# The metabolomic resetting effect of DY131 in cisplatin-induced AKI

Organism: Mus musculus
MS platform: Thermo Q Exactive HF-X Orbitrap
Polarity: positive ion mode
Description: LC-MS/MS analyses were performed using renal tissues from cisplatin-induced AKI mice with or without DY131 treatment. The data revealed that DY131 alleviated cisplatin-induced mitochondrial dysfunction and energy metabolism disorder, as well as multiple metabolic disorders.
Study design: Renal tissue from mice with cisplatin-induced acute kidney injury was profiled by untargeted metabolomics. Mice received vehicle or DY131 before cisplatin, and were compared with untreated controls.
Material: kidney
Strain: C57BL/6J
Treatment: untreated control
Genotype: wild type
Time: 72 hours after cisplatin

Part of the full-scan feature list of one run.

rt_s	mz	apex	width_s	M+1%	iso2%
466	272.1	2.0e4	4	-	-
467	584.1	2.4e5	7	-	-
467	140.1	5.7e4	8	-	-
467	199.2	5.1e4	31	-	-
467	915.1	4.2e4	4	-	-
467	589.1	3.7e4	6	-	-
467	107.0	2.0e4	14	-	-
467	197.1	1.7e4	12	-	-
468	371.0	2.7e5	7	-	-
468	324.2	1.9e5	7	16	-
468	380.1	1.2e5	4	-	-
468	322.0	9.4e4	4	-	-
468	337.1	8.3e4	29	-	-
468	314.2	6.5e4	5	-	-
468	312.1	5.1e4	5	-	-
468	256.3	4.6e4	4	-	-
468	719.1	4.5e4	6	-	-
468	396.1	4.2e4	5	-	-
468	178.1	4.0e4	8	-	-
469	324.1	3.4e5	5	9	-
469	447.1	3.0e5	5	-	-
469	387.0	5.7e4	7	-	-
469	696.1	3.0e4	8	-	-
469	311.1	2.8e4	10	-	-
469	221.1	1.9e4	8	-	-
469	81.0	1.8e4	6	-	-
469	215.1	1.2e4	22	-	-
469	422.0	9.4e4	7	-	-
469	315.1	5.1e4	12	-	-
469	296.2	2.3e4	6	-	-
469	150.1	2.2e4	17	-	-
470	224.1	1.0e5	7	-	-
470	344.1	4.5e4	12	-	-
470	168.1	2.7e4	25	-	-
471	169.1	3.2e5	14	-	-
471	277.1	3.2e5	4	12	-
471	313.0	1.4e5	5	-	-
471	302.2	3.2e4	4	-	-
471	280.1	2.7e4	13	-	-
471	267.1	2.6e4	5	-	-
